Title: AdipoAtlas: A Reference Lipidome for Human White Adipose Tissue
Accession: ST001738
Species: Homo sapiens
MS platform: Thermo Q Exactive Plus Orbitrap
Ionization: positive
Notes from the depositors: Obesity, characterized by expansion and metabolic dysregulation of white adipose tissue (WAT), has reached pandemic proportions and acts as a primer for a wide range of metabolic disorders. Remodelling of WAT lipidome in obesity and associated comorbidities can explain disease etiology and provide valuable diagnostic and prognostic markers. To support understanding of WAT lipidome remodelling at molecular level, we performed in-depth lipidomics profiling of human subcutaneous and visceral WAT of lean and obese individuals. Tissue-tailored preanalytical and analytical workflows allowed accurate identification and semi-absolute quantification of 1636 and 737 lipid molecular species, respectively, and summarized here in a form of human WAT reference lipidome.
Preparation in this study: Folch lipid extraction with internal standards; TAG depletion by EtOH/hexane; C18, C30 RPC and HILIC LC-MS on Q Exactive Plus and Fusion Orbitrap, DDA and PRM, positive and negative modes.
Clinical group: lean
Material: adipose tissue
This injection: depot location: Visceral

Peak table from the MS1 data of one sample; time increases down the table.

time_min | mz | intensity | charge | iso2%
1.39 | 474.281 | 5.4e5 | - | -
1.39 | 463.338 | 4.9e5 | - | -
1.40 | 526.861 | 1.4e6 | - | -
1.40 | 230.175 | 8.7e5 | - | -
1.40 | 807.588 | 7.7e5 | 1 | -
1.40 | 433.332 | 4.9e5 | - | -
1.43 | 526.359 | 2.4e6 | - | -
1.43 | 403.796 | 5.6e5 | - | -
1.43 | 511.372 | 4.9e5 | 2 | -
1.44 | 323.182 | 1.3e6 | - | -
1.44 | 458.322 | 1.3e6 | - | -
1.44 | 215.089 | 5.1e5 | - | -
1.46 | 246.207 | 2.4e6 | 1 | -
1.46 | 806.584 | 1.7e6 | - | -
1.46 | 792.570 | 5.1e5 | - | -
1.47 | 371.228 | 3.6e6 | 1 | -
1.47 | 165.114 | 3.2e6 | - | -
1.47 | 192.125 | 2.2e6 | - | -
1.47 | 167.129 | 1.9e6 | - | -
1.47 | 178.109 | 1.9e6 | - | -
1.47 | 190.109 | 1.4e6 | - | -
1.47 | 194.140 | 1.2e6 | - | -
1.47 | 179.129 | 1.1e6 | - | -
1.47 | 204.125 | 1.1e6 | - | -
1.47 | 180.125 | 9.5e5 | - | -
1.47 | 206.140 | 9.5e5 | - | -
1.47 | 152.118 | 9.5e5 | - | -
1.47 | 169.109 | 7.6e5 | - | -
1.47 | 233.151 | 6.4e5 | - | -
1.47 | 219.136 | 6.4e5 | - | -
1.47 | 218.140 | 5.4e5 | - | -
1.48 | 962.722 | 1.4e6 | 1 | -
1.48 | 484.850 | 1.1e6 | - | -
1.48 | 183.138 | 1.0e6 | - | -
1.48 | 448.337 | 8.7e5 | - | -
1.48 | 458.824 | 7.5e5 | - | -
1.48 | 205.091 | 5.9e5 | - | -
1.48 | 965.741 | 5.6e5 | - | -
1.48 | 544.304 | 5.1e5 | - | -
1.49 | 369.352 | 5.5e5 | - | -
1.50 | 526.294 | 8.9e5 | 1 | -
1.50 | 794.571 | 8.8e5 | - | -
1.51 | 441.330 | 2.5e6 | 2 | -
1.51 | 165.077 | 1.6e6 | - | -
1.51 | 156.077 | 6.8e5 | - | -
1.51 | 934.690 | 6.1e5 | 1 | -
1.52 | 484.349 | 1.9e6 | - | -
1.52 | 758.526 | 1.1e6 | - | -
1.52 | 374.239 | 9.4e5 | - | -
1.52 | 936.706 | 8.6e5 | 1 | -
1.52 | 964.738 | 8.0e5 | - | -
1.52 | 470.835 | 2.7e6 | - | -
1.52 | 770.571 | 1.1e6 | 1 | -
1.52 | 766.539 | 1.1e6 | 1 | -
1.52 | 498.364 | 8.1e5 | 2 | -
1.52 | 198.149 | 5.9e5 | - | -
1.52 | 810.565 | 5.8e5 | - | -
1.52 | 773.044 | 5.1e5 | - | -
1.52 | 794.555 | 4.9e5 | - | -
1.54 | 850.611 | 1.8e6 | 1 | -
1.54 | 416.286 | 1.7e6 | 1 | -
1.54 | 922.632 | 1.4e6 | 1 | -
1.54 | 537.232 | 1.2e6 | - | -
1.54 | 592.355 | 1.2e6 | - | -
1.54 | 1006.653 | 1.1e6 | 1 | -
1.54 | 544.334 | 7.5e5 | - | -
1.54 | 864.626 | 6.8e5 | 1 | -
1.59 | 502.294 | 8.2e5 | 1 | -
1.59 | 505.391 | 8.2e5 | 2 | -
1.59 | 768.555 | 5.8e5 | - | -
1.59 | 744.556 | 5.0e5 | 1 | -
1.59 | 498.328 | 5.0e5 | - | -
1.59 | 434.824 | 2.8e6 | 1 | -
1.59 | 627.536 | 6.7e5 | 1 | -
1.59 | 562.890 | 4.9e5 | - | -
1.60 | 211.133 | 8.4e5 | - | -
1.60 | 284.099 | 5.9e5 | - | -
1.61 | 161.082 | 1.1e6 | - | -
1.61 | 175.098 | 1.0e6 | - | -
1.61 | 202.109 | 8.6e5 | - | -
1.61 | 167.093 | 8.2e5 | - | -
1.61 | 152.082 | 6.8e5 | - | -
1.61 | 520.304 | 6.0e5 | - | -
1.61 | 189.114 | 5.8e5 | - | -
1.62 | 850.611 | 2.6e6 | 1 | 15
1.62 | 409.184 | 2.5e6 | - | -
1.62 | 537.232 | 2.1e6 | - | -
1.62 | 922.632 | 1.9e6 | 1 | -
1.62 | 477.231 | 1.4e6 | - | -
1.62 | 1006.653 | 1.2e6 | 1 | -
1.62 | 581.258 | 1.2e6 | - | -
1.62 | 742.539 | 1.2e6 | 1 | -
1.62 | 544.334 | 9.8e5 | - | -
1.62 | 795.057 | 8.3e5 | - | -
1.62 | 836.595 | 6.9e5 | - | -
1.62 | 950.663 | 5.2e5 | - | -
1.62 | 215.089 | 5.0e5 | - | -
1.62 | 864.626 | 5.0e5 | - | -
1.62 | 150.103 | 4.9e5 | - | -
1.62 | 451.215 | 4.9e5 | - | -
1.63 | 460.312 | 2.7e6 | 1 | -
1.63 | 268.264 | 2.2e6 | - | -
1.63 | 350.197 | 1.7e6 | 1 | -
1.63 | 744.511 | 1.7e6 | 2 | -
1.63 | 415.254 | 1.5e6 | 1 | -
1.63 | 480.336 | 1.5e6 | 2 | -
1.63 | 548.874 | 1.1e6 | - | -
1.63 | 446.260 | 9.1e5 | - | -
1.63 | 562.388 | 7.2e5 | - | -
1.63 | 759.028 | 7.1e5 | 2 | -
1.63 | 520.378 | 7.0e5 | 2 | -
1.63 | 588.360 | 6.7e5 | - | -
1.63 | 772.542 | 6.6e5 | 1 | -
1.63 | 904.592 | 6.0e5 | 1 | -
1.63 | 786.566 | 5.1e5 | - | -
1.63 | 514.821 | 5.0e5 | 2 | -
1.64 | 470.351 | 5.4e5 | - | -
1.65 | 477.323 | 5.0e5 | 2 | -
1.65 | 158.973 | 3.1e6 | - | -
1.65 | 463.343 | 2.1e6 | 2 | -
1.65 | 548.373 | 1.8e6 | - | -
1.65 | 287.278 | 1.4e6 | - | -
1.65 | 427.315 | 1.3e6 | 2 | -
1.65 | 745.514 | 7.9e5 | - | -
1.65 | 794.555 | 7.1e5 | - | -
1.65 | 278.186 | 6.4e5 | - | -
1.65 | 270.218 | 5.9e5 | - | -
1.65 | 177.055 | 5.2e5 | - | -
1.66 | 460.312 | 1.7e6 | - | -
1.66 | 506.362 | 1.6e6 | 2 | -
1.66 | 491.375 | 6.8e5 | - | -
1.66 | 320.244 | 5.5e5 | - | -
1.66 | 432.266 | 5.1e5 | - | -
1.69 | 152.057 | 1.6e6 | - | -
1.70 | 215.089 | 5.8e5 | - | -
1.72 | 161.082 | 1.3e6 | - | -
1.72 | 894.637 | 1.6e6 | 1 | -
1.72 | 966.658 | 9.0e5 | - | -
1.72 | 767.527 | 8.9e5 | - | -
1.73 | 301.126 | 3.0e6 | - | -
1.73 | 581.258 | 2.5e6 | 1 | -
1.73 | 767.026 | 2.0e6 | - | -
1.73 | 460.312 | 1.8e6 | - | -
1.73 | 317.100 | 1.8e6 | - | -
1.73 | 780.540 | 1.4e6 | 2 | -
1.73 | 537.232 | 1.2e6 | - | -
1.73 | 367.208 | 1.1e6 | - | -
1.73 | 217.105 | 1.1e6 | - | -
1.73 | 457.339 | 1.1e6 | - | -
1.73 | 588.360 | 9.1e5 | - | -
1.73 | 185.065 | 9.0e5 | - | -
1.73 | 1050.679 | 7.0e5 | 1 | -
1.73 | 636.381 | 5.9e5 | - | -
1.73 | 495.242 | 5.7e5 | - | -
1.73 | 362.242 | 5.4e5 | - | -
1.73 | 527.905 | 5.1e5 | - | -
1.76 | 201.072 | 1.4e6 | 1 | 13
1.76 | 169.086 | 1.2e6 | - | -
1.76 | 490.286 | 9.1e5 | 1 | -
1.76 | 418.265 | 7.2e5 | 1 | -
1.76 | 193.986 | 5.2e5 | - | -
1.77 | 175.986 | 3.0e6 | - | -
1.77 | 492.848 | 2.5e6 | - | -
1.77 | 183.062 | 2.3e6 | 1 | -
1.77 | 211.013 | 1.9e6 | - | -
1.77 | 521.349 | 1.4e6 | - | -
1.77 | 157.086 | 1.4e6 | - | -
1.77 | 176.983 | 1.3e6 | - | -
1.77 | 485.356 | 1.3e6 | 1 | -
1.77 | 177.981 | 1.2e6 | - | -
1.77 | 499.336 | 1.1e6 | 2 | -
1.77 | 176.023 | 1.1e6 | - | -
1.77 | 817.070 | 8.4e5 | - | -
1.77 | 217.050 | 8.1e5 | - | -
1.77 | 161.968 | 6.9e5 | - | -
1.77 | 202.000 | 6.6e5 | - | -
1.77 | 218.010 | 6.3e5 | - | -
1.77 | 236.072 | 6.1e5 | - | -
1.77 | 171.102 | 5.6e5 | - | -
1.77 | 153.091 | 5.3e5 | - | -
1.77 | 584.401 | 5.2e5 | 2 | -
1.77 | 162.969 | 5.2e5 | - | -
1.78 | 766.524 | 2.0e6 | - | -
1.78 | 502.349 | 1.4e6 | 1 | -
1.78 | 340.260 | 1.3e6 | - | -
1.78 | 449.328 | 1.3e6 | 2 | -
1.78 | 802.553 | 1.3e6 | 1 | -
1.78 | 527.404 | 1.0e6 | - | -
1.78 | 492.364 | 5.6e5 | - | -
1.80 | 431.314 | 3.0e6 | 1 | -
1.80 | 834.682 | 1.6e6 | 1 | 15
1.80 | 788.537 | 1.6e6 | 1 | -
1.80 | 803.055 | 1.4e6 | 1 | -
1.80 | 708.614 | 1.4e6 | 1 | 13
1.80 | 454.390 | 1.3e6 | 1 | -
1.80 | 570.386 | 1.1e6 | - | -
1.80 | 165.091 | 9.1e5 | - | -
1.80 | 360.150 | 6.4e5 | - | -
1.80 | 356.353 | 4.9e5 | - | -
1.81 | 648.381 | 1.2e6 | - | -
1.81 | 521.851 | 1.0e6 | - | -
1.81 | 485.858 | 8.2e5 | - | -
1.81 | 816.568 | 8.2e5 | - | -
1.81 | 528.375 | 8.2e5 | 2 | -
1.81 | 358.368 | 7.7e5 | 1 | -
1.81 | 391.321 | 6.8e5 | 1 | -
1.81 | 502.850 | 6.6e5 | - | -
1.81 | 447.288 | 6.3e5 | 1 | -
1.81 | 407.316 | 5.6e5 | - | -
1.81 | 513.388 | 5.0e5 | - | -
1.81 | 177.091 | 5.0e5 | - | -
1.84 | 161.082 | 1.2e6 | - | -
1.88 | 478.349 | 3.1e6 | 1 | -
1.88 | 556.370 | 2.5e6 | 2 | -
1.88 | 328.321 | 2.0e6 | 1 | -
1.88 | 514.360 | 1.9e6 | 2 | -
1.88 | 789.039 | 1.5e6 | 1 | -
1.88 | 361.137 | 1.4e6 | - | -
1.88 | 330.337 | 1.1e6 | 1 | -
1.88 | 824.566 | 1.0e6 | 2 | -
1.88 | 570.887 | 6.0e5 | - | -
1.88 | 549.417 | 5.9e5 | 2 | -
1.88 | 838.582 | 5.7e5 | - | -
1.88 | 300.283 | 5.6e5 | - | -
1.90 | 165.114 | 3.6e6 | 1 | -
1.90 | 167.129 | 2.3e6 | - | -
1.90 | 192.125 | 2.2e6 | - | -
1.90 | 161.082 | 2.1e6 | - | -
1.90 | 190.109 | 1.9e6 | - | -
1.90 | 178.109 | 1.7e6 | - | -
1.90 | 177.114 | 1.7e6 | - | -
1.90 | 175.098 | 1.5e6 | - | -
1.90 | 194.140 | 1.5e6 | - | -
1.90 | 176.093 | 1.3e6 | - | -
1.90 | 154.098 | 1.2e6 | - | -
1.90 | 155.129 | 1.2e6 | - | -
1.90 | 152.119 | 1.2e6 | - | -
1.90 | 206.140 | 1.1e6 | - | -
1.90 | 179.129 | 1.1e6 | - | -
1.90 | 152.082 | 1.1e6 | - | -
1.90 | 202.109 | 1.1e6 | - | -
1.90 | 204.125 | 1.0e6 | - | -
1.90 | 180.125 | 1.0e6 | - | -
1.90 | 188.093 | 9.9e5 | - | -
1.90 | 169.145 | 8.4e5 | - | -
1.90 | 169.109 | 7.9e5 | - | -
1.90 | 181.109 | 7.5e5 | - | -
1.90 | 231.136 | 7.4e5 | - | -
1.90 | 181.145 | 7.3e5 | - | -
1.90 | 219.136 | 7.2e5 | - | -
1.90 | 150.103 | 7.2e5 | - | -
1.90 | 217.120 | 6.9e5 | - | -
1.90 | 208.156 | 6.8e5 | - | -
1.90 | 191.129 | 6.2e5 | - | -
1.90 | 233.151 | 5.9e5 | - | -
1.90 | 216.125 | 5.7e5 | - | -
1.90 | 164.119 | 5.7e5 | - | -
1.90 | 177.077 | 5.7e5 | - | -
1.90 | 193.109 | 5.6e5 | - | -
1.90 | 200.093 | 5.5e5 | - | -
1.90 | 183.124 | 5.5e5 | - | -
1.90 | 166.098 | 5.3e5 | - | -
1.90 | 189.114 | 5.2e5 | - | -
1.90 | 162.103 | 5.1e5 | - | -
1.90 | 229.120 | 5.0e5 | - | -
1.90 | 154.134 | 5.0e5 | - | -
1.90 | 193.145 | 5.0e5 | - | -
1.90 | 196.156 | 5.0e5 | - | -
1.90 | 206.104 | 4.9e5 | - | -
1.91 | 170.118 | 7.0e5 | - | -
1.93 | 392.301 | 7.1e5 | 1 | -
1.94 | 314.306 | 2.2e6 | 1 | -
1.94 | 478.850 | 1.8e6 | - | -
1.94 | 300.280 | 1.7e6 | 1 | -
1.94 | 284.286 | 1.5e6 | - | -
1.94 | 282.271 | 6.7e5 | - | -
1.94 | 300.275 | 6.0e5 | - | -
1.95 | 565.284 | 3.5e6 | 1 | -
1.95 | 625.284 | 2.2e6 | - | -
1.95 | 273.117 | 1.7e6 | - | -
1.95 | 581.258 | 1.3e6 | - | -
1.95 | 300.277 | 9.5e5 | 1 | -
1.95 | 504.339 | 7.1e5 | - | -
1.95 | 411.234 | 6.9e5 | - | -
1.95 | 362.242 | 5.1e5 | - | -
1.96 | 302.306 | 6.3e5 | - | -
1.96 | 282.288 | 6.3e5 | - | -
1.97 | 369.352 | 6.2e5 | - | -
1.98 | 264.233 | 1.3e6 | 1 | -
1.98 | 322.272 | 1.3e6 | 1 | -
1.98 | 319.163 | 9.6e5 | - | -
1.98 | 211.206 | 5.9e5 | - | -
1.99 | 158.027 | 3.7e6 | 1 | -
1.99 | 190.109 | 1.2e6 | - | -
1.99 | 192.125 | 1.0e6 | - | -
1.99 | 177.114 | 9.6e5 | - | -
1.99 | 152.082 | 9.4e5 | - | -
1.99 | 191.129 | 5.0e5 | - | -
2.00 | 212.074 | 2.6e6 | - | -
2.00 | 165.077 | 1.6e6 | 1 | -
2.00 | 161.082 | 1.5e6 | - | -
2.00 | 179.093 | 1.3e6 | 1 | -
2.01 | 326.306 | 9.0e5 | 1 | -
2.01 | 524.362 | 8.0e5 | 2 | -
2.01 | 171.102 | 6.8e5 | - | -
2.01 | 316.285 | 5.7e5 | - | -
2.02 | 252.269 | 1.0e6 | 1 | -
2.02 | 301.287 | 8.9e5 | - | -
2.02 | 507.370 | 7.1e5 | 2 | -
2.02 | 471.341 | 6.9e5 | 2 | -
2.02 | 301.288 | 6.1e5 | - | -
2.02 | 416.231 | 5.5e5 | - | -
2.02 | 347.243 | 5.1e5 | - | -
2.03 | 158.973 | 3.5e6 | - | -
2.03 | 364.270 | 1.9e6 | 1 | -
2.03 | 355.220 | 8.3e5 | - | -
2.03 | 227.201 | 6.8e5 | - | -
2.04 | 158.027 | 3.2e6 | - | -
2.04 | 167.093 | 1.2e6 | - | -
2.04 | 216.125 | 7.4e5 | - | -
2.04 | 218.140 | 5.9e5 | - | -
2.04 | 162.103 | 5.1e5 | - | -
2.05 | 192.125 | 1.4e6 | 1 | -
2.05 | 413.349 | 1.0e6 | 1 | -
2.05 | 203.996 | 5.7e5 | - | -
2.06 | 191.103 | 3.3e6 | 1 | -
2.06 | 625.284 | 3.0e6 | - | -
2.06 | 578.383 | 1.7e6 | - | -
2.06 | 810.550 | 1.7e6 | 2 | -
2.06 | 481.263 | 1.4e6 | - | -
2.06 | 692.407 | 1.1e6 | 1 | -
2.06 | 548.364 | 1.1e6 | - | -
2.06 | 565.284 | 9.0e5 | - | -
2.06 | 534.313 | 8.6e5 | - | -
2.06 | 632.386 | 8.5e5 | - | -
2.06 | 369.225 | 8.0e5 | - | -
2.06 | 592.399 | 7.7e5 | 2 | -
2.06 | 825.569 | 7.0e5 | - | -
2.06 | 557.378 | 6.4e5 | - | -
2.06 | 539.268 | 6.2e5 | - | -
2.06 | 550.388 | 5.8e5 | 2 | -
2.06 | 833.567 | 5.6e5 | - | -
2.06 | 462.291 | 5.6e5 | - | -
2.06 | 495.242 | 5.0e5 | - | -
2.06 | 298.348 | 4.8e5 | - | -
2.08 | 159.970 | 3.6e6 | - | -
2.08 | 543.362 | 1.8e6 | 2 | -
2.08 | 839.083 | 6.0e5 | - | -
2.10 | 300.283 | 5.0e5 | - | -
2.11 | 541.263 | 2.9e6 | 1 | -
2.12 | 154.098 | 2.0e6 | - | -
2.16 | 500.362 | 2.8e6 | 1 | -
2.16 | 272.186 | 2.3e6 | 1 | -
2.16 | 625.284 | 2.2e6 | - | -
2.16 | 246.243 | 2.2e6 | 1 | -
2.16 | 653.336 | 1.8e6 | 1 | -
2.16 | 548.365 | 1.3e6 | - | -
2.16 | 536.373 | 1.3e6 | 2 | -
2.16 | 578.885 | 8.9e5 | - | -
2.16 | 571.430 | 7.8e5 | 2 | -
2.16 | 419.775 | 5.0e5 | 2 | -
2.18 | 500.864 | 1.3e6 | - | -
2.19 | 223.064 | 5.2e5 | - | -
2.21 | 653.336 | 3.6e6 | 1 | -
2.21 | 609.310 | 3.3e6 | 1 | -
2.21 | 625.284 | 1.2e6 | - | -
2.21 | 304.264 | 8.5e5 | 1 | -
2.21 | 669.310 | 8.4e5 | - | -
2.21 | 548.365 | 7.8e5 | - | -
2.22 | 153.114 | 3.5e6 | 1 | -
2.22 | 181.029 | 3.4e6 | - | -
2.22 | 165.114 | 3.0e6 | 1 | -
2.22 | 190.109 | 1.6e6 | 1 | -
2.22 | 167.129 | 1.6e6 | 1 | -
2.22 | 178.109 | 1.6e6 | - | -
2.22 | 192.125 | 1.5e6 | - | -
2.22 | 177.114 | 1.3e6 | - | -
2.22 | 176.093 | 1.2e6 | - | -
2.22 | 202.109 | 1.2e6 | - | -
2.22 | 175.098 | 1.1e6 | 1 | -
2.22 | 167.093 | 1.1e6 | - | -
2.22 | 204.125 | 9.5e5 | - | -
2.22 | 206.140 | 9.2e5 | - | -
2.22 | 179.129 | 8.9e5 | - | -
2.22 | 231.136 | 8.3e5 | - | -
2.22 | 152.119 | 8.1e5 | - | -
2.22 | 189.114 | 7.1e5 | - | -
2.22 | 217.120 | 6.9e5 | - | -
2.22 | 155.129 | 6.7e5 | - | -
2.22 | 164.093 | 6.4e5 | - | -
2.22 | 219.136 | 6.0e5 | - | -
2.22 | 216.125 | 6.0e5 | - | -
2.22 | 153.077 | 5.7e5 | - | -
2.22 | 546.375 | 5.6e5 | 2 | -
2.22 | 233.151 | 5.6e5 | - | -
2.22 | 150.103 | 5.4e5 | - | -
2.22 | 169.145 | 5.4e5 | - | -
2.22 | 229.120 | 5.3e5 | - | -
2.22 | 168.113 | 5.2e5 | - | -
2.22 | 181.145 | 5.0e5 | - | -
